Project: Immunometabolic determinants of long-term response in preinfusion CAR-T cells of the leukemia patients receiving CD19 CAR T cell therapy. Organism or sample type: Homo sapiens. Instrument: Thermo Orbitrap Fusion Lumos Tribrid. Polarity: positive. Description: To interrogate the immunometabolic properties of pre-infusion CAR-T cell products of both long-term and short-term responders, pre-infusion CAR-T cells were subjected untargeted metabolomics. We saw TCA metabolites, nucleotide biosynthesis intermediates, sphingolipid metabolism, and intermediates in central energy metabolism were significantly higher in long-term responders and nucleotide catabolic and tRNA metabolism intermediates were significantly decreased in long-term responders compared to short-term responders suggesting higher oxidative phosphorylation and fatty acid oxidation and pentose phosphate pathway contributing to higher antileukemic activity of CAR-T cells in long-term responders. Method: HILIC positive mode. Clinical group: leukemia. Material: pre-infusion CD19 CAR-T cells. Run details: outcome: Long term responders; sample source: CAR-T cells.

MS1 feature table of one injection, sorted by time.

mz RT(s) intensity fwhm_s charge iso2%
140.082 873 5.5e5 3 - -
163.098 873 4.3e5 4 - -
149.082 873 3.2e5 7 - -
136.087 873 2.4e5 8 - -
190.109 873 2.0e5 5 - -
161.082 873 1.9e5 3 - -
85.040 873 1.6e5 13 - -
138.102 873 1.4e5 8 - -
176.093 873 1.4e5 7 - -
178.109 873 1.4e5 7 - -
153.113 873 1.3e5 8 - -
229.119 873 1.3e5 5 - -
204.124 873 1.3e5 5 - -
165.077 873 1.1e5 5 - -
167.093 873 1.1e5 8 - -
177.113 873 1.1e5 7 - -
92.037 873 2.7e5 165 - -
380.228 873 1.2e5 36 - -
171.101 873 1.1e5 55 - -
99.055 876 1.0e6 3 - -
76.039 876 1.5e5 8 - -
96.056 876 1.3e5 4 - -
113.107 877 1.0e6 6 - -
390.212 879 1.2e5 27 - -
135.080 880 1.2e5 79 - -
330.191 880 1.2e5 82 - -
339.180 880 1.1e5 25 - -
270.243 880 1.0e5 11 - -
97.076 881 1.1e6 26 - -
112.087 881 3.9e5 3 - -
403.194 881 1.1e5 14 - -
399.199 881 1.1e5 7 - -
381.189 881 1.0e5 5 - -
329.157 881 2.7e5 5 - -
217.105 881 2.6e5 4 - -
341.158 881 1.4e5 6 - -
374.303 881 1.1e5 3 - -
385.184 881 1.1e5 18 - -
113.107 883 1.0e6 4 - -
199.144 883 1.2e5 35 - -
140.082 883 9.3e5 2 - -
110.071 883 9.2e5 7 - -
122.071 883 6.7e5 4 - -
179.093 883 2.5e5 6 - -
96.056 883 2.0e5 15 - -
138.103 883 1.9e5 14 - -
96.068 883 1.8e5 5 - -
170.117 884 4.7e5 72 - -
188.093 885 1.0e5 6 - -
114.091 886 7.2e5 10 - -
154.086 886 1.1e5 23 - -
226.108 886 1.1e5 8 - -
87.055 888 2.5e5 19 - -
101.071 888 1.2e6 6 - -
86.084 888 3.8e5 7 - -
211.133 889 1.6e5 103 - -
151.097 889 3.8e5 15 - -
167.093 889 1.6e5 14 - -
192.124 889 1.4e5 8 - -
184.108 889 1.4e5 5 - -
165.077 889 1.3e5 7 - -
182.093 889 1.3e5 13 - -
181.109 889 1.1e5 5 - -
134.071 889 1.1e5 11 - -
216.123 889 1.1e5 41 - -
114.091 890 6.9e5 4 - -
297.243 890 1.1e5 110 - -
217.119 891 1.6e5 4 - -
183.088 892 1.1e5 6 - -
114.091 893 7.0e5 7 - -
140.082 894 8.2e5 5 - -
101.035 894 2.4e5 13 - -
116.107 895 1.7e5 57 - -
113.107 895 1.0e6 4 - -
207.159 895 1.0e5 73 - -
